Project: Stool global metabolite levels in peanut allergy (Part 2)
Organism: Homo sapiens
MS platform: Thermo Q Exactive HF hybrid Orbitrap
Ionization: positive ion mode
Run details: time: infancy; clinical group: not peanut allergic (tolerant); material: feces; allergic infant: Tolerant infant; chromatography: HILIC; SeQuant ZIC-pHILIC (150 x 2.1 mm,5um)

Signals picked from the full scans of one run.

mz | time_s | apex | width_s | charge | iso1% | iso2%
124.0236 | 332 | 1.2e5 | 16 | - | - | -
124.0565 | 332 | 1.0e5 | 14 | - | - | -
122.0546 | 332 | 1.0e5 | 20 | - | - | -
233.1502 | 333 | 5.9e5 | 12 | - | - | -
368.7537 | 333 | 5.2e5 | 57 | - | - | -
256.1169 | 333 | 4.7e5 | 13 | - | - | -
149.1177 | 333 | 3.1e5 | 56 | - | - | -
148.0972 | 333 | 2.7e5 | 28 | - | - | -
461.2659 | 333 | 2.5e5 | 32 | - | - | -
132.1024 | 333 | 2.2e5 | 9 | - | - | -
175.1082 | 333 | 2.0e5 | 26 | - | - | -
628.1855 | 333 | 1.8e5 | 45 | - | - | -
204.1238 | 333 | 1.7e5 | 10 | - | - | -
247.1287 | 333 | 1.4e5 | 39 | - | - | -
124.0542 | 333 | 1.2e5 | 21 | - | - | -
190.0504 | 333 | 1.1e5 | 9 | - | - | -
377.1437 | 335 | 2.5e5 | 32 | - | - | -
196.0972 | 335 | 2.4e5 | 36 | - | - | -
222.0793 | 335 | 1.4e5 | 21 | - | - | -
280.1757 | 335 | 1.4e5 | 10 | - | - | -
289.0907 | 335 | 1.4e5 | 40 | - | - | -
324.1272 | 335 | 1.1e5 | 16 | - | - | -
377.1933 | 336 | 5.7e5 | 8 | - | - | -
204.0871 | 336 | 3.7e5 | 33 | - | - | -
185.0925 | 336 | 1.5e5 | 30 | - | - | -
279.1680 | 336 | 1.4e5 | 12 | 2 | 37 | -
236.0912 | 336 | 1.4e5 | 8 | - | - | -
198.0765 | 336 | 1.3e5 | 32 | - | - | -
209.1017 | 336 | 1.1e5 | 13 | - | - | -
345.2116 | 336 | 1.0e5 | 20 | - | - | -
124.0652 | 337 | 4.0e5 | 8 | - | - | -
192.0657 | 337 | 1.6e5 | 14 | - | - | -
95.0611 | 337 | 1.3e5 | 19 | - | - | -
331.1990 | 337 | 1.2e5 | 56 | - | - | -
247.1299 | 337 | 1.1e5 | 21 | - | - | -
139.0185 | 338 | 1.6e5 | 9 | - | - | -
377.1474 | 340 | 2.9e5 | 21 | - | - | -
213.0989 | 340 | 2.1e5 | 23 | - | - | -
658.2015 | 340 | 1.5e5 | 22 | - | - | -
130.0866 | 340 | 1.4e5 | 33 | - | - | -
